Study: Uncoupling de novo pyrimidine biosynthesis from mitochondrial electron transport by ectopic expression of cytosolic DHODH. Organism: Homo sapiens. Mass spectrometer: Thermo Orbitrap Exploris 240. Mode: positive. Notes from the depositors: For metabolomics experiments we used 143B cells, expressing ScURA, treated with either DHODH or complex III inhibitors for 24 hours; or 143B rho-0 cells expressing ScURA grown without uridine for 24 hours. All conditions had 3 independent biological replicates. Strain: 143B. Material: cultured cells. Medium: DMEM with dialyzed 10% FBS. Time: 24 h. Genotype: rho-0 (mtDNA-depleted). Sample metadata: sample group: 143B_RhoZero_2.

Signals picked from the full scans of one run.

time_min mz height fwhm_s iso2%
7.77 332.077 8.8e4 10 -
7.77 210.134 7.9e4 6 -
7.79 798.241 2.8e5 10 -
7.79 869.379 2.7e5 5 -
7.79 233.077 1.8e5 10 -
7.79 284.197 1.8e5 14 -
7.79 630.186 1.2e5 8 -
7.79 673.091 1.1e5 10 -
7.79 323.102 1.0e5 11 -
7.79 128.071 9.4e4 12 -
7.79 286.238 9.1e4 13 -
7.79 400.244 9.0e4 14 -
7.79 653.122 8.8e4 7 -
7.79 117.066 6.7e4 8 -
7.79 343.124 6.1e4 5 -
7.80 212.053 2.3e5 7 -
7.80 69.033 1.8e5 8 -
7.80 671.095 1.4e5 12 -
7.80 228.196 1.3e5 15 -
7.80 399.144 1.2e5 17 -
7.80 209.138 9.3e4 11 -
7.80 768.123 9.1e4 11 -
7.80 134.045 8.0e4 8 -
7.80 176.971 7.8e4 6 -
7.80 276.156 7.2e4 7 -
7.80 169.086 6.7e4 4 -
7.80 72.044 5.6e4 7 -
7.82 172.060 8.0e5 9 -
7.82 148.063 7.4e5 9 -
7.82 315.159 2.5e5 8 -
7.82 235.129 2.1e5 8 -
7.82 304.114 9.3e4 4 -
7.82 98.984 8.8e4 5 -
7.82 89.107 7.6e4 8 -
7.82 264.253 7.5e4 9 -
7.82 115.964 6.4e4 7 -
7.82 70.795 5.9e4 9 -
7.82 68.049 5.3e4 6 -
7.82 184.181 5.2e4 5 -
7.84 244.166 6.0e5 12 -
